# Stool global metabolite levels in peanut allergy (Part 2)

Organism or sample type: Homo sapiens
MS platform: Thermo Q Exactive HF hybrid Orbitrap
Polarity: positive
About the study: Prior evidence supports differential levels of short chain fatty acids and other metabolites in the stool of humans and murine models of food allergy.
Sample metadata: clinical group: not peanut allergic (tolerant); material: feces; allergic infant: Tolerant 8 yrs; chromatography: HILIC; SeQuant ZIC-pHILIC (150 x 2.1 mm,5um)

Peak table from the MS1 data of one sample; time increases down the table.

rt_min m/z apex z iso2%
8.53 248.1142 2.5e5 - -
8.53 219.0445 1.8e5 - -
8.53 253.1197 1.6e5 - -
8.53 322.1777 1.5e5 - -
8.53 160.0611 1.4e5 - -
8.53 277.1173 1.3e5 - -
8.55 289.1399 8.7e5 - -
8.55 186.1132 3.7e5 - -
8.55 144.0661 2.9e5 - -
8.55 244.0918 2.4e5 - -
8.55 250.1297 1.5e5 - -
8.55 180.0771 1.4e5 - -
8.58 150.0758 3.6e5 - -
8.60 228.0860 3.8e5 1 -
8.60 180.0871 2.5e5 - -
8.60 208.0613 2.3e5 - -
8.60 261.1222 2.2e5 - -
8.60 251.1040 1.6e5 - -
8.62 172.0721 5.7e5 - -
8.62 228.0875 5.6e5 1 -
8.62 239.1393 4.2e5 1 -
8.62 244.0942 3.1e5 - -
8.62 294.1827 2.9e5 - -
8.62 294.1799 2.9e5 - -
8.62 224.1290 2.6e5 - -
8.62 156.0774 2.4e5 - -
8.62 150.1130 1.6e5 - -
8.62 180.1244 1.4e5 - -
8.62 234.0763 1.3e5 - -
8.62 175.0233 1.3e5 - -
8.62 188.1039 1.3e5 - -
8.64 261.1817 8.7e5 - -
8.64 176.1286 6.8e5 - -
8.64 289.1405 6.3e5 - -
8.64 223.1011 3.5e5 - -
8.64 200.0922 2.4e5 - -
8.64 261.1251 2.3e5 - -
8.64 195.1135 2.2e5 - -
8.64 186.0880 2.2e5 - -
8.64 260.1143 1.6e5 - -
8.64 228.1336 1.5e5 - -
8.64 327.1645 1.3e5 - -
8.66 331.2357 3.1e5 1 -
8.66 332.1800 1.7e5 - -
8.66 631.1217 1.5e5 - -
8.66 242.1224 1.3e5 - -
8.69 190.0827 6.6e5 - -
8.69 189.1239 5.3e5 - -
8.69 206.1394 3.5e5 - -
8.69 194.0487 3.4e5 - -
8.69 198.0880 1.9e5 - -
8.69 208.1186 1.7e5 - -
8.69 154.0448 1.6e5 - -
8.69 228.1355 1.6e5 - -
8.69 217.1012 1.5e5 - -
8.69 240.0992 1.3e5 - -
8.69 234.0784 1.3e5 - -
8.71 226.1079 6.5e5 - -
8.71 257.1229 3.7e5 - -
8.71 231.1706 3.7e5 - -
8.71 270.0985 2.9e5 - -
8.71 277.0912 2.7e5 - -
8.71 238.0733 2.1e5 - -
8.71 173.1165 2.1e5 - -
8.71 244.1193 2.1e5 - -
8.71 212.1120 2.1e5 - -
8.71 272.1352 2.1e5 - -
8.71 197.0929 2.1e5 - -
8.71 103.1237 1.8e5 - -
8.71 166.1211 1.7e5 - -
8.74 235.1807 7.3e5 - -
8.74 194.1027 4.9e5 - -
8.74 185.0927 3.0e5 - -
8.74 182.0678 2.3e5 - -
8.74 216.1227 1.9e5 - -
8.74 240.0968 1.7e5 - -
8.74 127.0767 1.6e5 - -
8.74 156.0775 1.4e5 - -
8.76 81.0454 3.4e5 - -
8.76 210.0764 3.1e5 - -
8.76 217.0690 3.1e5 - -
8.76 238.0754 2.9e5 - -
8.76 270.0959 2.7e5 - -
8.76 277.0880 2.3e5 - -
8.76 122.0719 1.8e5 - -
8.76 223.1016 1.7e5 - -
8.76 183.0770 1.7e5 - -
8.76 281.1117 1.5e5 - -
8.76 187.0720 1.5e5 - -
8.76 184.1085 1.4e5 - -
8.76 205.0827 1.3e5 - -
8.76 386.2265 1.3e5 - -
8.79 135.1021 5.8e5 - -
8.79 231.1714 3.7e5 - -
8.79 259.1301 3.1e5 - -
8.79 283.1302 3.0e5 1 -
8.79 185.0564 2.2e5 - -
8.79 258.1349 2.2e5 - -
8.79 133.0322 2.2e5 - -
8.79 258.1325 1.9e5 - -
